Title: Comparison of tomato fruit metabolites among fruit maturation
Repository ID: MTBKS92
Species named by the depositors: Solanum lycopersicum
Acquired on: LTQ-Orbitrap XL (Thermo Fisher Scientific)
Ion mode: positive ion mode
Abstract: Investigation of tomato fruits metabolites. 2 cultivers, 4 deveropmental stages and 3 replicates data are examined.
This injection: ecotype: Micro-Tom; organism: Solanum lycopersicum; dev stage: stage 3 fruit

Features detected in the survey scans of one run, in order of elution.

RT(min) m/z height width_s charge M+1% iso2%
31.92 886.396 5.0e4 9 - - -
31.92 123.027 4.2e4 11 - - -
31.94 1106.991 2.6e5 12 - - -
31.94 123.055 4.8e4 9 - - -
31.99 1476.321 5.9e4 11 - - -
32.05 818.914 1.8e5 1746 - - -
32.51 1192.295 1.3e5 13 2 163 -
32.51 954.238 1.2e5 13 1 29 -
32.51 954.638 1.1e5 13 - - -
32.51 1192.044 6.4e4 10 - - -
32.51 931.028 5.7e4 14 - - -
32.54 1164.035 3.7e5 14 2 80 -
32.54 1192.546 2.1e5 12 2 76 -
32.54 931.429 2.0e5 14 1 17 -
32.54 931.630 1.9e5 10 - - -
32.54 954.438 1.4e5 10 - - -
32.54 954.038 8.8e4 12 1 39 -
32.54 954.839 6.6e4 13 - - -
32.56 1163.784 2.8e5 14 2 149 -
32.56 195.088 2.3e5 35 - - -
32.56 931.830 1.4e5 12 - - -
32.56 1163.534 1.2e5 14 - - -
32.56 931.229 1.1e5 12 1 64 -
32.56 932.030 8.2e4 15 - - -
32.59 972.429 1.2e5 14 1 48 16
32.80 811.919 9.4e4 2080 - - -
32.83 811.418 2.7e5 2446 - - -
32.95 195.088 2.3e5 20 - - -
33.01 211.169 4.3e4 36 - - -
33.26 195.088 2.0e5 9 - - -
33.32 235.175 4.7e4 13 - - -
33.45 195.088 2.2e5 41 - - -
33.45 235.176 5.8e4 40 - - -
33.55 235.185 4.9e4 35 1 20 -
33.81 724.375 6.5e4 12 1 26 -
34.14 579.389 5.4e4 14 1 37 -
34.20 122.096 6.7e4 1745 - - -
34.24 295.274 4.2e4 16 - - -
34.30 235.185 4.8e4 47 - - -
34.34 195.088 2.2e5 22 - - -
34.63 195.088 2.1e5 18 - - -
35.00 253.082 4.6e4 14 - - -
35.03 810.376 6.3e4 11 1 43 -
35.51 195.088 2.4e5 41 - - -
35.51 235.176 6.0e4 20 - - -
35.58 235.175 4.1e4 36 - - -
35.68 195.088 2.2e5 8 - - -
35.81 673.384 6.2e4 20 1 32 -
36.11 195.088 2.3e5 36 - - -
36.27 404.207 1.8e5 18 1 23 -
36.27 432.238 1.3e5 18 1 26 -
36.30 387.180 2.0e5 18 1 26 -
36.30 762.211 5.4e4 18 1 37 82
36.34 247.118 5.1e4 16 - - -
36.44 195.088 1.9e5 16 - - -
36.67 195.088 2.2e5 22 - - -
37.00 235.185 5.5e4 24 - - -
37.00 235.176 5.3e4 20 - - -
37.26 195.088 2.1e5 32 - - -
37.36 214.253 7.8e4 34 - - -
37.76 195.088 2.1e5 24 - - -
37.76 640.317 1.6e5 16 1 26 -
37.76 182.985 1.2e5 2368 - - -
38.06 195.088 1.9e5 18 - - -
38.39 195.088 2.1e5 36 - - -
38.59 1118.723 2.6e5 2177 - - -
38.59 125.986 7.2e4 1744 - - -
38.88 323.306 1.2e5 18 1 19 -
38.92 235.176 4.8e4 14 - - -
39.04 195.088 1.9e5 20 - - -
39.11 316.285 3.9e5 19 1 19 -
39.14 235.184 7.8e4 31 - - -
39.27 195.088 2.2e5 53 - - -
39.27 201.008 1.6e5 1567 - - -
39.27 141.959 1.0e5 2149 - - -
40.26 247.118 2.9e5 16 1 10 -
40.26 443.233 7.9e4 18 1 28 -
40.26 181.086 5.8e4 18 - - -
40.26 1120.729 5.8e4 1542 1 36 -
40.26 338.130 4.4e4 18 2 23 -
40.52 235.185 6.3e4 6 - - -
40.56 195.088 2.0e5 57 - - -
40.66 284.018 4.8e4 1847 - - -
40.82 235.175 5.3e4 12 - - -
40.91 113.964 5.0e4 2153 - - -
41.00 235.185 6.3e4 33 - - -
41.03 195.088 2.0e5 78 - - -
41.03 235.176 4.3e4 37 - - -
41.07 415.211 2.7e5 19 1 24 -
41.07 432.238 2.5e5 17 1 24 -
41.07 460.269 1.4e5 19 1 29 -
41.07 790.242 7.1e4 17 1 41 90
41.16 213.149 1.0e5 27 1 14 -
41.16 181.122 5.9e4 35 - - -
41.56 1119.726 1.6e5 2109 - - -
41.66 518.324 6.7e4 16 1 26 -
41.66 605.249 6.3e4 1112 - - -
41.82 443.233 1.4e5 22 1 30 -
41.89 235.184 4.8e4 26 - - -
42.34 235.186 4.8e4 47 - - -
